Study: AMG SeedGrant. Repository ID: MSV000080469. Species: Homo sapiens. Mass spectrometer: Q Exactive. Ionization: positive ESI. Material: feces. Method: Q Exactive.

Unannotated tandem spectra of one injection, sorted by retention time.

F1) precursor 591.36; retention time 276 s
MAJOR, >15%: 343.1650 351.1623 388.2843 466.2329 | MINOR, <15%: 89.0602 133.0860 177.1121 186.0761 204.0868 253.1949 467.2409 501.3308

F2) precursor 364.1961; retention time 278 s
MAJOR, >15%: 107.0858 149.0961 167.1066 227.1276 275.2003 293.2108 311.2214 | MINOR, <15%: 121.1012 131.0855 287.1479

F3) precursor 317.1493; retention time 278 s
MAJOR, >15%: 192.1019 229.1333 257.1282 271.1438 289.1543 299.1386 317.1494 | MINOR, <15%: 152.0707 194.1178 255.1493 299.2368

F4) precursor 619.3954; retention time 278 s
MAJOR, >15%: 214.1072 232.1178 388.2843 619.3989 | MINOR, <15%: 89.0587 133.0841 186.1125 204.1209 490.3151 529.3631

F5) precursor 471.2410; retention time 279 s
MAJOR, >15%: 309.2573 337.2521 355.2629 407.2247 453.2303 | MINOR, <15%: 145.1011 147.1167 149.1325 161.1325 201.1638 213.1635 215.1794 245.1534 255.1740 259.1693 319.2417 435.2195 471.2388

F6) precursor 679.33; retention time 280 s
MAJOR, >15%: 166.0861 192.1018 220.0968 264.0865 291.1700 301.1543 317.1856 327.1702 343.1648 389.1704 492.2487 554.2489 | MINOR, <15%: 124.0757 204.1017 248.0914 357.1805 367.1658 411.1546 429.1650 536.2382 591.3174 679.3289

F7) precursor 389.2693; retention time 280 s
MAJOR, >15%: 192.1017 307.2416 325.2523 335.2366 353.2472 371.2578 389.2683 | MINOR, <15%: 145.1013 147.1168 159.1168 161.1323 199.1481 211.1479 213.1639 227.1428 229.1585 243.1381 245.1533 264.0866 271.1688 317.2260 343.2623

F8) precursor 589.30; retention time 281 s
MAJOR, >15%: 464.2177 465.2255 589.3018 | MINOR, <15%: 299.1384 346.1901 348.2067 392.1964 406.2123 421.2356 447.2146 466.2329

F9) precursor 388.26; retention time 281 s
MAJOR, >15%: 89.0602 133.0860 177.1122 324.2400 342.2511 352.2352 370.2453 371.2278 | MINOR, <15%: 125.0837 126.0915 166.0862 168.1021 177.0913 221.1383 283.1747 306.2307 325.6810 327.2018 334.2247

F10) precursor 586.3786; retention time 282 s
MAJOR, >15%: 89.0602 199.1328 | MINOR, <15%: 133.0860 177.1119 229.1435 243.1584 331.2106 551.3443 586.3834

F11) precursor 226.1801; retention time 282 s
MAJOR, >15%: 163.1481 180.1746 226.1800 | MINOR, <15%: 81.0706 83.0861 93.0702 95.0860 97.1015 107.0860 111.0809 121.1014 124.1124 173.1322 181.1582 198.0912 198.1853 208.1698

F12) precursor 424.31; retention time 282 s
MAJOR, >15%: 325.2523 335.2368 353.2472 371.2578 389.2680 407.2787 | MINOR, <15%: 213.1474

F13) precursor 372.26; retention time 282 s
MAJOR, >15%: 336.2398 354.2507 372.2613 | MINOR, <15%: 89.0601 230.1609 302.2189 308.2450 318.2286 326.2561 327.2027

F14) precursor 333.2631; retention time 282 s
MAJOR, >15%: 81.0705 95.0859 261.2211 279.2317 297.2422 | MINOR, <15%: 109.1015 121.1013 123.1170 135.1167 137.1324 147.1171 161.1322 243.2108

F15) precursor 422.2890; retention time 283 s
MAJOR, >15%: 323.2367 351.2317 369.2422 387.2527 405.2634 | MINOR, <15%: 305.2260 333.2208

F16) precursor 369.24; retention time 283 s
MAJOR, >15%: 323.2366 351.2317 369.2425 | MINOR, <15%: 305.2260 333.2212

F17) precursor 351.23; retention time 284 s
MAJOR, >15%: 305.2261 351.2319 | MINOR, <15%: 95.0858 101.0601 145.1010 147.1169 157.1012 159.1167 195.1170 197.1327 199.1480 209.1323 211.1484 223.1481 225.1268 241.1224 243.1379 269.1532 309.1847 315.2095 323.2362 333.2209

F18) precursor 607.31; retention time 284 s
MAJOR, >15%: 166.0862 180.1018 291.1700 303.1700 305.1494 464.2175 589.3013 607.3068 | MINOR, <15%: 89.0602 148.0757 273.1595 287.1389 301.1544 465.2253 482.2274

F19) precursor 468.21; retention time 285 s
MAJOR, >15%: 427.2453 468.2118 | MINOR, <15%: 160.0757 213.1483 287.1386 299.1388 331.1265 343.1292 390.1801 408.1914 450.2006

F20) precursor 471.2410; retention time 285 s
MAJOR, >15%: 309.2573 337.2522 355.2628 407.2245 453.2301 | MINOR, <15%: 145.1012 147.1167 149.1324 161.1326 201.1643 215.1793 245.1529 255.1741 319.2415 373.2720 435.2192 471.2366

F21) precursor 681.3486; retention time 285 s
MAJOR, >15%: 166.0862 192.1018 194.1177 204.1019 220.0967 264.0864 266.1021 291.1701 301.1544 303.1700 317.1856 319.2013 327.1700 343.1650 389.1703 391.1854 556.2635 | MINOR, <15%: 248.0914 293.1856 494.2635 593.3331 681.3431

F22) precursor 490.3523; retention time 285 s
MAJOR, >15%: 430.3313 490.3528 | MINOR, <15%: 273.2211 383.2944 412.3206 472.3433

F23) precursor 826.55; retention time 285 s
MAJOR, >15%: 351.2316 369.2422 387.2527 405.2632 422.2897 | MINOR, <15%: 323.2362

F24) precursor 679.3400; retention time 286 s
MAJOR, >15%: 166.0861 192.1017 264.0864 291.1699 301.1544 317.1855 327.1698 343.1647 389.1703 492.2489 554.2491 | MINOR, <15%: 124.0754 194.1175 204.1019 220.0967 248.0913 315.1700 367.1635 387.1538 429.1648 536.2367 591.3170

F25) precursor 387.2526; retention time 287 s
MAJOR, >15%: 305.2261 323.2366 333.2207 351.2315 369.2422 387.2527 | MINOR, <15%: 159.1168 195.1169 197.1324 199.1480 209.1329 243.1382 269.1534 309.1854 341.2470

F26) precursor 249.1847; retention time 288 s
MAJOR, >15%: 107.0859 121.1014 249.1847 | MINOR, <15%: 79.0548 81.0705 83.0861 91.0549 93.0703 95.0859 119.0857 131.0854 133.1012 135.1169 137.0961 147.1169 149.0961 151.1116 153.0910 167.1060 203.1801 213.1638 231.1746

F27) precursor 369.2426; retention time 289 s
MAJOR, >15%: 323.2366 351.2318 369.2426 | MINOR, <15%: 126.0915 143.1068 144.1101 159.1169 209.1322 211.1483 305.2263 333.2212

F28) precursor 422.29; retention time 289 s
MAJOR, >15%: 83.0497 121.1014 147.1168 165.1274 225.1485 285.1695 323.2372 345.1901 351.2312 369.2422 387.2526 405.2635 | MINOR, <15%: 81.0706 91.0546 93.0707 95.0860 105.0701 107.0859 119.0859 123.1169 143.0702 305.2260

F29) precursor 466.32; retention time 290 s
MAJOR, >15%: 337.2521 412.2844 430.2950 | MINOR, <15%: 158.0814 160.0756 209.1323 227.1432 319.2419 413.3046 431.3151 448.3062

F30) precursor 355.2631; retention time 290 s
MAJOR, >15%: 159.1167 355.2629 | MINOR, <15%: 81.0704 93.0703 95.0859 105.0701 107.0859 121.1013 131.0856 133.1012 135.1170 145.1011 147.1167 161.1323 173.1324 199.1479 213.1635 215.1793 235.1691 309.2571 319.2421 337.2522

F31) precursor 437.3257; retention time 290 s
MAJOR, >15%: 95.0859 113.0963 347.2731 365.2836 383.2941 401.3047 419.3154 437.3266 | MINOR, <15%: 147.1165 203.1428 213.1638 221.1531 231.1744 239.1792 241.1947 253.1953 257.1897 269.1895 271.2063 283.2057 297.2213 339.2676

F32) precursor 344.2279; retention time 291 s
MAJOR, >15%: 89.0602 133.0860 177.1122 309.1517 327.1627 327.2002

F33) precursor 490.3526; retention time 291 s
MAJOR, >15%: 357.2781 430.3311 490.3527 | MINOR, <15%: 255.2102 273.2210 339.2672 355.2623 373.2731 375.2823 383.2946 412.3207 472.3438

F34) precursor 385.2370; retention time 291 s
MAJOR, >15%: 321.2209 339.2315 349.2155 367.2263 385.2372 | MINOR, <15%: 145.1012 147.1169 159.1167 195.1169 197.1326 211.1479 225.1264 241.1219 243.1369 257.1534 259.1317 291.1741 303.2110 331.2040

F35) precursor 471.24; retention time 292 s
MAJOR, >15%: 309.2573 337.2518 355.2629 373.2734 | MINOR, <15%: 98.9845 102.0917 143.1066 173.0208 215.1800 319.2426 407.2239 453.2305

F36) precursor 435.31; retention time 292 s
MAJOR, >15%: 95.0860 113.0964 229.1586 363.2676 381.2785 399.2889 417.3003 435.3141 | MINOR, <15%: 129.0910 159.1164 239.1801 255.1744 257.1899 267.1750 269.1889 273.1840 311.2354 323.2364 337.2530

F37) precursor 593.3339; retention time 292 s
MAJOR, >15%: 343.1649 344.1727 593.3300 | MINOR, <15%: 372.2893 390.2998 468.2489 469.2563

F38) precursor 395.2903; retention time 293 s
MAJOR, >15%: 87.0922 330.2421 359.2685 377.2796 395.2924 | MINOR, <15%: 88.0762 143.1066 245.1897 273.1843 360.2531

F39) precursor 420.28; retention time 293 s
MAJOR, >15%: 339.2315 349.2158 367.2265 385.2370 403.2475 | MINOR, <15%: 223.1686 283.1536 295.1445 321.2207 366.2872 384.2979

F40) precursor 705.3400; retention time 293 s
MAJOR, >15%: 343.1648 580.2634 591.3173 705.3480 | MINOR, <15%: 81.0333 290.1019 292.1165 415.1861 437.1707 455.1797 456.1877 466.2320 467.2421 562.2534 564.2692

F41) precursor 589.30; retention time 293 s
MAJOR, >15%: 464.2178 465.2257 589.3012 | MINOR, <15%: 89.0603 133.0860 343.1649 346.1898 348.2060 392.1956 406.2127 421.2358 447.2148 466.2342

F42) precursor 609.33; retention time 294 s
MAJOR, >15%: 301.1544 | MINOR, <15%: 89.0603 133.0860 166.0864 168.1021 180.1017 291.1702 293.1859 302.1572 303.1659 305.1491 484.2450 591.3184 592.3632

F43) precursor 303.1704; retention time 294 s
MAJOR, >15%: 243.1490 303.1700 | MINOR, <15%: 84.0813 86.0967 124.0758 166.0864 180.1018 257.1280 275.7033 285.1227 285.1585 293.7146

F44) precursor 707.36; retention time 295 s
MAJOR, >15%: 344.1729 593.3327 707.3634 | MINOR, <15%: 81.0340 290.1016 292.1182 343.1644 415.1863 417.2009 439.1864 457.1953 468.2485 469.2548 564.2695 582.2790

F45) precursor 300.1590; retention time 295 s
MAJOR, >15%: 86.0969 112.0759 169.0647 215.0700 300.1590 | MINOR, <15%: 84.0813 141.0696 149.0595 164.1069 173.0595 187.0752 197.0594

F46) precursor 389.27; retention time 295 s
MAJOR, >15%: 271.1688 317.2259 335.2365 353.2471 371.2576 389.2682 | MINOR, <15%: 227.1428 235.1479 245.1533 253.1583 297.1844

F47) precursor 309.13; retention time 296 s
MAJOR, >15%: 195.1015 197.0808 217.0859 231.1014 259.0964 263.1275 273.1121 277.1070 291.1224 309.1326 | MINOR, <15%: 179.0699 189.0918 195.0651 199.0756 211.0601 227.0699 241.0859 245.1171 247.0963 249.1112 273.1847 291.1931

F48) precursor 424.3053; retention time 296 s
MAJOR, >15%: 271.1689 335.2366 353.2472 371.2577 389.2682 | MINOR, <15%: 245.1534 253.1582 317.2261 424.3056

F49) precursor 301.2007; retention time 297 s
MAJOR, >15%: 201.1637 219.1742 237.1847 265.1795 283.1902 | MINOR, <15%: 81.0704 95.0859 109.1015 112.0759 113.0792 121.1013 123.1170 135.1168 137.0962 139.0753 153.0910 155.1065 181.1225 215.0700 216.0737 247.1689

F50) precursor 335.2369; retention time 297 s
MAJOR, >15%: 209.1323 227.1429 253.1584 317.2261 335.2368 | MINOR, <15%: 85.0653 95.0860 119.0856 199.1480 223.1479 225.1633 235.1480 263.1790 267.1730 279.1741 291.2101

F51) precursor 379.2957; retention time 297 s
MAJOR, >15%: 344.2581 361.2846 379.2953 | MINOR, <15%: 245.1898 273.1847 290.2111

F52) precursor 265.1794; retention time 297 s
MAJOR, >15%: 81.0705 95.0860 109.1015 139.0753 153.0910 201.1636 247.1690 265.1794 | MINOR, <15%: 93.0705 119.0857 121.1013 123.1170 125.0599 135.1169 137.0964 145.1010 149.0961 211.1472 219.1738 229.1582 237.1848 242.1303

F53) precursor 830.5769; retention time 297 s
MAJOR, >15%: 353.2471 371.2576 389.2682 407.2788 424.3051 | MINOR, <15%: 271.1689 335.2365

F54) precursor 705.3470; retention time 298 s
MAJOR, >15%: 580.2647 705.3484 | MINOR, <15%: 290.1015 343.1639 415.1855 437.1706 455.1809 456.1891 562.2536 591.3171

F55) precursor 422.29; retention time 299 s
MAJOR, >15%: 351.2314 369.2422 387.2526 405.2633 422.2898 | MINOR, <15%: 243.1378 323.2366 333.2209

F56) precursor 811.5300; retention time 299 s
MAJOR, >15%: 243.1377 335.2365 353.2471 369.2421 371.2576 387.2526 389.2681 405.2632 407.2787 | MINOR, <15%: 245.1535 271.1688 307.2415 317.2260 323.2366 351.2315

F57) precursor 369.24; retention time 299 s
MAJOR, >15%: 351.2315 369.2422 | MINOR, <15%: 157.1011 209.1322 223.1478 227.1429 243.1377 275.1788 281.1898 293.1891 305.2259 315.2105 323.2368 333.2210

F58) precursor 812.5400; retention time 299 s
MAJOR, >15%: 243.1377 335.2365 336.2401 353.2471 354.2505 369.2421 370.2456 371.2577 372.2611 387.2527 388.2561 389.2682 390.2715 405.2633 406.2664 407.2787 408.2822 | MINOR, <15%: 244.1413 271.1689 307.2419 351.2317 352.2350

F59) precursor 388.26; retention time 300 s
MAJOR, >15%: 244.1411 352.2349 370.2455 388.2550 | MINOR, <15%: 89.0602 133.0860 243.1379 306.2295 324.2396 334.2243 371.2271

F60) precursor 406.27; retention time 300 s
MAJOR, >15%: 244.1411 324.2398 352.2349 370.2455 388.2559 | MINOR, <15%: 230.1618 243.1377 306.2296 334.2244 406.2662

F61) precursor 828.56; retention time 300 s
MAJOR, >15%: 353.2470 369.2421 387.2527 389.2681 405.2632 407.2787 422.2896 | MINOR, <15%: 243.1376 335.2367 351.2315 371.2576 424.3043

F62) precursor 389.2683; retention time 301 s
MAJOR, >15%: 243.1377 307.2416 335.2364 353.2470 371.2573 389.2682 | MINOR, <15%: 197.1321 245.1535 253.1588 271.1689 285.1844 317.2257 325.2527

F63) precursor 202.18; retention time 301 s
MAJOR, >15%: 174.1852 184.1695 202.1800 | MINOR, <15%: 156.1746
